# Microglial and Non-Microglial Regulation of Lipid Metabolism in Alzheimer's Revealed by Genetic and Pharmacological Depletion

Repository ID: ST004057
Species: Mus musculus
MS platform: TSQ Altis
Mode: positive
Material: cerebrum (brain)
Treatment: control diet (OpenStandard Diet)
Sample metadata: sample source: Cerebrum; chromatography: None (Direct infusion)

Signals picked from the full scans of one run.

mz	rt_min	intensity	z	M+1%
603.8	0.08	2.7e5	-	-
684.0	0.10	2.9e5	-	-
686.1	0.13	3.5e5	-	-
520.0	0.13	2.6e5	-	-
506.9	0.15	3.6e5	-	-
638.7	0.15	3.3e5	-	-
559.7	0.15	3.2e5	-	-
895.6	0.15	2.6e5	-	-
564.1	0.15	2.4e5	-	-
863.6	0.17	5.1e5	-	-
533.8	0.17	2.7e5	-	-
577.0	0.18	5.3e5	-	-
629.7	0.18	5.1e5	-	-
645.8	0.18	4.3e5	-	-
618.8	0.18	4.0e5	-	-
713.4	0.18	3.6e5	-	-
856.1	0.18	3.2e5	-	-
686.9	0.18	3.2e5	-	-
857.6	0.18	3.1e5	-	-
866.0	0.18	3.0e5	-	-
982.9	0.18	2.8e5	-	-
986.6	0.18	2.8e5	-	-
964.1	0.18	2.7e5	-	-
989.3	0.18	2.5e5	-	-
929.0	0.18	2.4e5	-	-
691.5	0.20	4.5e5	-	-
709.2	0.20	4.5e5	-	-
628.9	0.20	4.4e5	-	-
505.1	0.20	4.0e5	-	-
611.2	0.20	4.0e5	-	-
878.6	0.20	3.8e5	-	-
540.4	0.20	3.7e5	-	-
897.1	0.20	3.7e5	-	-
828.9	0.20	3.6e5	-	-
685.5	0.20	3.4e5	-	-
720.2	0.20	3.1e5	-	-
940.9	0.20	2.9e5	-	-
999.4	0.22	4.3e5	-	-
625.0	0.22	3.9e5	-	-
962.5	0.22	3.0e5	1	82
644.2	0.22	3.0e5	-	-
938.5	0.22	2.8e5	-	-
975.8	0.22	2.6e5	-	-
993.0	0.22	2.6e5	-	-
891.7	0.22	2.5e5	-	-
954.2	0.22	2.4e5	-	-
899.8	0.23	4.7e5	-	-
607.5	0.23	4.0e5	-	-
732.0	0.23	3.9e5	-	-
522.7	0.23	3.3e5	-	-
512.2	0.23	2.9e5	-	-
994.4	0.23	2.7e5	-	-
967.6	0.23	2.6e5	1	94
978.1	0.23	2.5e5	-	-
889.1	0.23	2.5e5	-	-
587.9	0.25	4.0e5	-	-
870.2	0.25	3.3e5	-	-
936.6	0.25	3.1e5	-	-
894.4	0.27	6.2e5	-	-
899.4	0.27	3.7e5	-	-
881.8	0.27	3.4e5	-	-
508.0	0.27	3.3e5	-	-
714.7	0.27	3.2e5	-	-
925.4	0.27	2.8e5	-	-
912.2	0.27	2.7e5	-	-
980.0	0.27	2.7e5	-	-
957.1	0.27	2.6e5	-	-
556.1	0.27	2.5e5	-	-
505.8	0.27	2.5e5	-	-
886.1	0.27	2.4e5	-	-
749.7	0.28	6.8e5	-	-
572.7	0.28	4.7e5	-	-
955.6	0.28	4.6e5	-	-
543.9	0.28	4.2e5	-	-
586.2	0.28	3.4e5	-	-
941.3	0.28	3.2e5	-	-
690.9	0.28	3.1e5	-	-
592.0	0.28	3.1e5	-	-
930.2	0.28	3.1e5	-	-
951.8	0.28	2.6e5	-	-
992.2	0.28	2.4e5	-	-
671.8	0.30	5.4e5	-	-
863.1	0.30	3.4e5	-	-
929.7	0.30	3.4e5	-	-
510.0	0.30	3.3e5	-	-
905.7	0.30	3.2e5	-	-
860.8	0.30	3.2e5	-	-
881.1	0.30	2.9e5	-	-
655.6	0.30	2.9e5	-	-
714.2	0.30	2.8e5	-	-
919.7	0.30	2.8e5	-	-
566.1	0.30	2.7e5	-	-
677.2	0.32	1.1e6	-	-
721.2	0.32	4.5e5	-	-
521.9	0.32	4.2e5	-	-
556.9	0.32	3.3e5	-	-
718.3	0.32	3.3e5	-	-
605.8	0.32	3.2e5	-	-
598.8	0.32	3.1e5	-	-
636.6	0.32	3.0e5	-	-
883.0	0.32	3.0e5	-	-
861.8	0.32	3.0e5	-	-
963.7	0.32	2.8e5	-	-
932.2	0.32	2.7e5	-	-
918.7	0.32	2.7e5	-	-
688.4	0.32	2.6e5	-	-
967.2	0.32	2.5e5	1	90
965.1	0.32	2.4e5	-	-
777.6	0.33	1.3e6	-	-
539.0	0.33	6.4e5	1	46
824.4	0.33	3.8e5	-	-
607.0	0.33	3.4e5	-	-
687.3	0.33	3.4e5	-	-
866.7	0.33	3.3e5	-	-
977.0	0.33	3.3e5	-	-
977.6	0.33	3.3e5	1	73
653.8	0.33	3.1e5	-	-
969.5	0.33	3.0e5	-	-
894.9	0.33	2.9e5	-	-
887.4	0.33	2.8e5	-	-
950.6	0.33	2.7e5	-	-
541.5	0.33	2.7e5	-	-
962.0	0.33	2.6e5	1	73
974.1	0.33	2.5e5	-	-
707.7	0.35	7.2e5	-	-
677.6	0.35	5.5e5	-	-
621.1	0.35	3.9e5	-	-
827.1	0.35	3.4e5	-	-
627.0	0.35	3.3e5	-	-
910.8	0.35	3.0e5	-	-
642.5	0.35	2.9e5	-	-
733.1	0.35	2.8e5	-	-
946.1	0.35	2.8e5	-	-
586.6	0.35	2.5e5	-	-
966.6	0.35	2.5e5	-	-
638.1	0.35	2.4e5	-	-
844.6	0.37	4.5e5	-	-
746.0	0.37	4.3e5	-	-
710.2	0.37	3.9e5	-	-
828.3	0.37	3.8e5	-	-
575.1	0.37	3.3e5	-	-
998.1	0.37	3.0e5	-	-
966.3	0.37	2.5e5	-	-
851.9	0.37	2.5e5	-	-
689.6	0.37	2.4e5	-	-
674.7	0.38	4.0e5	-	-
877.2	0.38	3.1e5	-	-
675.8	0.38	3.0e5	-	-
703.1	0.38	2.8e5	-	-
856.2	0.38	2.7e5	-	-
566.3	0.38	2.7e5	-	-
939.2	0.38	2.7e5	-	-
716.3	0.38	2.6e5	-	-
996.6	0.38	2.6e5	-	-
942.1	0.38	2.5e5	-	-
985.9	0.38	2.5e5	-	-
952.5	0.38	2.5e5	-	-
854.8	0.40	5.1e5	-	-
883.8	0.40	2.9e5	-	-
657.8	0.40	2.9e5	-	-
882.1	0.40	2.9e5	-	-
941.7	0.40	2.8e5	-	-
534.9	0.40	2.7e5	-	-
687.9	0.40	2.7e5	-	-
633.7	0.40	2.6e5	-	-
927.5	0.40	2.6e5	-	-
936.0	0.40	2.5e5	-	-
864.8	0.40	2.4e5	-	-
753.7	0.42	1.5e6	-	-
544.4	0.42	3.8e5	-	-
825.1	0.42	3.3e5	-	-
907.1	0.42	2.8e5	1	65
512.9	0.42	2.8e5	-	-
970.8	0.42	2.6e5	1	91
940.6	0.42	2.5e5	-	-
925.0	0.42	2.5e5	-	-
533.1	0.43	7.2e5	-	-
858.8	0.43	3.3e5	-	-
867.4	0.43	3.1e5	-	-
864.3	0.43	2.9e5	-	-
894.2	0.43	2.9e5	-	-
885.7	0.43	2.9e5	-	-
947.0	0.43	2.8e5	-	-
956.0	0.43	2.7e5	-	-
510.2	0.43	2.6e5	-	-
593.9	0.45	2.9e5	-	-
641.6	0.45	2.6e5	-	-
822.3	0.47	4.6e5	1	40
603.7	0.47	3.7e5	-	-
884.7	0.47	3.1e5	-	-
929.3	0.47	3.0e5	-	-
548.9	0.47	2.7e5	-	-
914.1	0.48	4.6e5	-	-
673.9	0.48	3.9e5	-	-
672.9	0.48	3.8e5	-	-
931.3	0.48	2.4e5	-	-
760.5	0.50	5.1e6	1	46
850.4	0.50	3.8e5	-	-
688.8	0.50	3.8e5	-	-
646.6	0.50	3.5e5	-	-
894.5	0.50	2.7e5	-	-
594.7	0.50	2.5e5	-	-
674.4	0.52	2.1e6	1	33
589.7	0.52	2.9e5	-	-
588.8	0.52	2.9e5	-	-
810.5	0.53	9.5e5	-	-
655.2	0.53	3.9e5	-	-
912.5	0.53	3.8e5	1	83
660.8	0.53	3.1e5	-	-
578.9	0.53	3.0e5	-	-
908.5	0.53	2.5e5	-	-
852.4	0.55	3.2e5	-	-
604.2	0.57	4.5e5	-	-
957.5	0.57	2.5e5	-	-
700.4	0.58	4.9e5	-	-
844.3	0.60	2.5e5	-	-
710.9	0.62	2.5e5	-	-
624.5	0.62	2.5e5	-	-
882.5	0.63	3.8e5	-	-
617.6	0.63	2.6e5	-	-
744.9	0.65	2.8e5	-	-
725.0	0.65	2.7e5	-	-
821.2	0.65	2.7e5	-	-
803.2	0.67	2.9e5	-	-
779.0	0.67	2.7e5	-	-
615.6	0.68	4.0e5	-	-
674.7	0.73	3.8e5	-	-
760.6	0.75	2.0e6	1	63
674.4	0.75	9.1e5	-	-
734.6	0.77	9.3e5	-	-
648.2	0.77	3.3e5	-	-
804.2	0.83	3.1e5	-	-
620.3	0.83	3.0e5	-	-
638.3	0.92	2.5e5	-	-
554.0	0.95	2.7e5	-	-
560.8	0.97	3.9e5	-	-
685.6	5.02	3.7e5	-	-
895.0	5.02	3.2e5	-	-
749.8	5.02	2.8e5	-	-
723.5	5.04	8.9e5	-	-
852.5	5.04	3.9e5	-	-
837.5	5.04	3.4e5	-	-
656.6	5.04	3.4e5	-	-
677.1	5.04	2.5e5	-	-
988.1	5.04	2.4e5	-	-
779.6	5.05	7.5e5	-	-
822.6	5.05	4.5e5	-	-
873.6	5.05	3.7e5	-	-
667.5	5.05	3.6e5	-	-
711.4	5.05	3.5e5	-	-
829.9	5.05	3.1e5	-	-
621.7	5.05	3.1e5	-	-
721.4	5.05	2.9e5	-	-
872.8	5.05	2.8e5	-	-
668.3	5.05	2.7e5	-	-
687.3	5.05	2.7e5	-	-
605.1	5.05	2.6e5	-	-
778.5	5.06	6.6e5	-	-
829.5	5.06	3.1e5	-	-
871.2	5.06	2.7e5	-	-
658.9	5.06	2.6e5	-	-
908.1	5.06	2.6e5	-	-
715.9	5.06	2.6e5	-	-
637.2	5.08	6.4e5	-	-
673.2	5.08	3.4e5	-	-
922.7	5.08	3.3e5	-	-
921.6	5.08	3.3e5	-	-
845.6	5.08	2.9e5	-	-
931.4	5.08	2.5e5	-	-
894.6	5.08	2.5e5	-	-
945.6	5.08	2.5e5	-	-
988.5	5.08	2.5e5	-	-
900.1	5.08	2.5e5	-	-
946.6	5.08	2.4e5	1	80
878.6	5.09	5.3e5	-	-
710.3	5.09	4.6e5	-	-
648.9	5.09	4.5e5	-	-
861.7	5.09	2.8e5	-	-
876.3	5.09	2.8e5	-	-
745.0	5.09	2.8e5	-	-
600.5	5.09	2.5e5	-	-
868.9	5.09	2.5e5	-	-
622.4	5.09	2.4e5	-	-
633.5	5.10	4.0e5	-	-
972.5	5.10	2.9e5	-	-
865.4	5.10	2.5e5	-	-
647.2	5.10	2.5e5	-	-
704.5	5.12	6.2e5	-	-
653.5	5.12	4.0e5	-	-
984.4	5.12	2.8e5	1	79
705.1	5.12	2.6e5	-	-
944.7	5.12	2.5e5	-	-
893.5	5.12	2.5e5	1	84
614.4	5.12	2.4e5	-	-
844.7	5.13	4.1e5	-	-
712.4	5.13	2.8e5	-	-
911.0	5.13	2.8e5	-	-
661.6	5.13	2.6e5	-	-
998.9	5.13	2.6e5	-	-
746.6	5.14	6.5e5	-	-
706.5	5.14	3.8e5	-	-
750.9	5.14	3.4e5	-	-
896.5	5.14	3.1e5	-	-
615.6	5.14	2.7e5	-	-
748.0	5.14	2.7e5	-	-
707.4	5.16	3.1e5	-	-
904.4	5.16	2.8e5	-	-
862.1	5.16	2.7e5	-	-
875.5	5.16	2.6e5	-	-
939.4	5.16	2.5e5	-	-
749.0	5.17	4.0e5	-	-
952.7	5.17	3.5e5	-	-
860.5	5.17	3.3e5	-	-
703.3	5.17	2.7e5	-	-
916.7	5.17	2.7e5	-	-
641.2	5.17	2.4e5	-	-
672.8	5.17	2.4e5	-	-
854.5	5.18	4.8e5	-	-
645.7	5.18	2.9e5	-	-
941.8	5.18	2.9e5	-	-
895.8	5.18	2.8e5	-	-
911.5	5.18	2.8e5	-	-
886.9	5.18	2.5e5	-	-
633.1	5.18	2.4e5	-	-
710.6	5.20	5.0e5	1	57
899.6	5.20	3.6e5	-	-
669.7	5.20	3.4e5	-	-
651.5	5.20	3.2e5	-	-
946.8	5.20	2.9e5	-	-
940.8	5.20	2.7e5	-	-
644.7	5.20	2.7e5	-	-
933.9	5.20	2.7e5	-	-
713.5	5.20	2.6e5	-	-
963.5	5.20	2.5e5	-	-
715.4	5.20	2.4e5	-	-
880.8	5.20	2.4e5	-	-
951.9	5.20	2.4e5	-	-
829.0	5.21	3.3e5	-	-
613.5	5.21	2.8e5	-	-
910.6	5.21	2.7e5	-	-
699.5	5.21	2.7e5	-	-
963.0	5.21	2.7e5	-	-
919.0	5.21	2.6e5	-	-
676.5	5.21	2.5e5	-	-
719.1	5.21	2.5e5	-	-
620.6	5.21	2.5e5	-	-
927.9	5.21	2.4e5	-	-
891.1	5.21	2.4e5	-	-
845.0	5.22	4.2e5	-	-
827.7	5.22	3.4e5	-	-
677.5	5.22	2.8e5	-	-
718.0	5.22	2.5e5	-	-
832.6	5.24	6.9e5	-	-
829.7	5.24	4.3e5	-	-
732.5	5.24	3.4e5	-	-
883.5	5.24	2.9e5	-	-
710.2	5.24	2.9e5	-	-
930.6	5.24	2.5e5	-	-
802.6	5.25	9.0e5	-	-
830.6	5.25	4.0e5	-	-
912.7	5.25	3.4e5	-	-
744.5	5.25	3.4e5	-	-
897.7	5.25	3.2e5	-	-
745.6	5.25	3.1e5	-	-
998.4	5.25	3.1e5	1	74
863.6	5.25	3.0e5	-	-
647.4	5.25	2.9e5	-	-
866.6	5.25	2.8e5	-	-
880.4	5.25	2.8e5	-	-
722.3	5.26	6.5e5	-	-
778.2	5.26	5.3e5	-	-
914.2	5.26	3.6e5	-	-
920.6	5.26	3.3e5	-	-
906.5	5.26	3.1e5	-	-
919.5	5.26	2.6e5	-	-
878.3	5.26	2.6e5	-	-
691.6	5.26	2.6e5	-	-
923.7	5.26	2.5e5	1	91
961.6	5.26	2.5e5	-	-
728.9	5.26	2.4e5	-	-
896.7	5.28	3.2e5	-	-
607.3	5.28	3.2e5	-	-
636.6	5.28	2.8e5	-	-
980.7	5.28	2.8e5	-	-
619.5	5.28	2.5e5	-	-
723.7	5.29	9.5e5	-	-
731.1	5.29	4.0e5	-	-
847.2	5.29	3.9e5	-	-
872.4	5.29	3.1e5	-	-
897.3	5.29	3.1e5	-	-
635.5	5.29	2.7e5	-	-
995.2	5.29	2.5e5	-	-
717.3	5.29	2.4e5	-	-
953.3	5.29	2.4e5	-	-
684.7	5.30	4.1e5	-	-
877.8	5.30	3.6e5	-	-
621.2	5.30	2.9e5	-	-
638.4	5.30	2.6e5	-	-
867.4	5.30	2.6e5	-	-
660.0	5.30	2.5e5	-	-
